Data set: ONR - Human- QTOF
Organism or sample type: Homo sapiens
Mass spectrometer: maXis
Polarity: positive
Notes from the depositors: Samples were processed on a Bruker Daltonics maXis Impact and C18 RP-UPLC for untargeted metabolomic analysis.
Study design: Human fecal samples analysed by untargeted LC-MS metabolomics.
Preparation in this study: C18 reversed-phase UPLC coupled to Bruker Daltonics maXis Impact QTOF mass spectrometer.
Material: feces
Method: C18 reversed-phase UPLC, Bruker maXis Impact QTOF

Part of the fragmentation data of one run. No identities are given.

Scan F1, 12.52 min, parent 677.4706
327.2259 801
328.2330 178
609.4816 999
610.4868 417
611.4909 66
675.5136 132
677.4681 89

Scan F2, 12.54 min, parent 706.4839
123.0423 42
197.0771 21
301.2079 19
328.2413 16
583.4835 18
703.5375 46
704.5363 69
706.4813 999

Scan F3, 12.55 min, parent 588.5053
123.0417 59
197.0776 75
211.0943 47
223.0943 71
279.1977 41
301.2070 50
302.2147 41
305.2458 351
328.2261 55
329.2355 67
585.4892 158
586.5034 95
588.5025 999

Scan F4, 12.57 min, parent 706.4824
123.0408 49
181.0835 26
211.0944 18
255.1173 21
309.1707 18
329.1554 17
363.1802 18
397.1884 18
419.2519 49
609.4814 20
703.5288 163
704.3680 21
704.5317 94
706.4826 999

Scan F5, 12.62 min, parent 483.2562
123.0415 154
163.0716 106
177.0900 87
181.0829 134
193.0828 67
195.0976 136
209.0739 95
237.1114 172
295.1536 73
323.1487 72
481.2403 175
481.3969 73
481.4513 999
483.2634 64

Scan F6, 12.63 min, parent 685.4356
123.0428 78
181.0848 73
255.1192 61
295.1483 59
311.1459 47
375.2473 68
403.2451 48
404.2520 43
627.5352 43
683.4324 125
683.6297 129
685.4377 999

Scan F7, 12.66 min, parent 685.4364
123.0407 95
137.0574 45
179.0689 64
193.0837 55
253.1055 56
279.1636 43
295.1570 43
327.2214 46
353.1553 49
383.1631 48
683.4250 61
683.5481 70
683.6390 58
685.4382 999

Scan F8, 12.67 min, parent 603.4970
193.0818 45
235.1307 64
263.1622 999
264.1654 103
600.4891 51
601.4649 55
603.4952 478

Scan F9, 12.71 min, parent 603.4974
263.1627 999
264.1623 178
601.5059 49
603.4938 276

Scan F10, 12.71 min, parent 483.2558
123.0405 232
163.0719 94
181.0883 78
193.0838 91
195.1018 79
207.1034 76
221.1183 75
223.0955 95
237.1117 99
295.1541 75
481.2070 77
481.2485 111
481.4530 999
483.2599 120

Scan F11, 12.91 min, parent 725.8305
123.0426 26
175.0374 23
179.1047 25
181.0851 32
193.0856 35
223.0937 34
253.0994 28
311.1465 39
685.4360 391
686.4424 163
687.4475 26
723.3519 24
723.5452 31
725.8290 999

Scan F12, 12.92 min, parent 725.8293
123.0415 31
158.9644 39
237.1069 28
329.1579 29
369.1707 26
685.4345 470
686.4396 234
687.4573 40
722.6401 32
723.3418 31
723.4011 36
723.5673 43
725.8295 999

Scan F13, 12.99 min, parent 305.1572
303.1049 46
303.1418 245
305.1574 999

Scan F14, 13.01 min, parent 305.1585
247.0916 48
303.1473 107
305.1578 999

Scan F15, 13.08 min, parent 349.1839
123.0427 43
175.0338 44
233.1171 45
235.0981 39
289.1392 45
291.1166 63
347.1674 190
347.2557 45
349.1842 999

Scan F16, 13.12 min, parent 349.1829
82.9445 66
158.9658 52
184.8899 71
293.1350 54
347.1653 184
349.1822 999
